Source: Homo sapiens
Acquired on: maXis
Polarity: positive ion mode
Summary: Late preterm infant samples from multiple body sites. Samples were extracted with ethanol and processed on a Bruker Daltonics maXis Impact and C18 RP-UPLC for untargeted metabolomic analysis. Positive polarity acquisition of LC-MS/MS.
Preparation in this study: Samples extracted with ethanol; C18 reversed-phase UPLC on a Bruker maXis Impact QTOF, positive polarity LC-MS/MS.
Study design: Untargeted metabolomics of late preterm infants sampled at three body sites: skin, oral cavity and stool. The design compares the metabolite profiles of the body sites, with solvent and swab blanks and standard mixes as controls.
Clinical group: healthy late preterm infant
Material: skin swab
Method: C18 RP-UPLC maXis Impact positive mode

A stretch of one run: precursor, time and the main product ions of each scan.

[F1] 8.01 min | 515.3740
515.3693=9999
513.3685=4458
415.2923=449
397.2824=1819

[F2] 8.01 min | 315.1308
150.0653=1012
149.0630=9999
105.0355=2812

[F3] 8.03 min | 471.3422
471.3403=9999
469.3474=873
469.3116=880
167.0032=539
139.0028=539
135.1193=634

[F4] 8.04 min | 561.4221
559.3941=9999
559.3030=886
558.3904=466
337.1088=603
153.0938=436
117.0928=608
87.0491=471

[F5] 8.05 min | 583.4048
583.4037=9999
581.4131=306
581.3030=270
581.2650=210
580.3922=249
337.1117=278

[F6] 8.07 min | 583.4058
583.4054=9999
581.4004=231
580.3908=509
337.1095=175
117.0926=263
89.0623=178

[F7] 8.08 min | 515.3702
515.3720=9999
513.3700=2478
455.3224=486
398.2897=532
397.2834=945

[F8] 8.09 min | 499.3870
499.3858=9999
497.3710=3261
497.2833=7494
442.2234=986
441.2216=3579
386.1470=300
385.1530=1531
385.0722=277
329.0935=286
269.1388=254

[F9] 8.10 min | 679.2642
677.4960=844
366.1481=1615
365.1442=9999
338.1137=793
337.1120=5620

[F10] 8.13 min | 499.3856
499.3857=9999
497.3687=4777
497.2832=5893
467.3633=302
442.2187=629
441.2215=2502
385.1551=808

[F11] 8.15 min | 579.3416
449.2042=812
393.1402=455
375.1298=503
337.0742=309
319.0651=1483
291.0685=484
281.0096=301
275.0746=332
264.0059=956
263.0004=9999
244.9892=2151
237.0574=859
235.0054=3781
219.0105=835
216.9941=817
199.0042=819
180.9935=4843
162.9836=687
152.9975=706

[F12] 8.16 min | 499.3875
499.3857=9999
497.3714=4079
497.2831=6640
442.2250=794
441.2154=2042
385.1647=518
269.1467=489
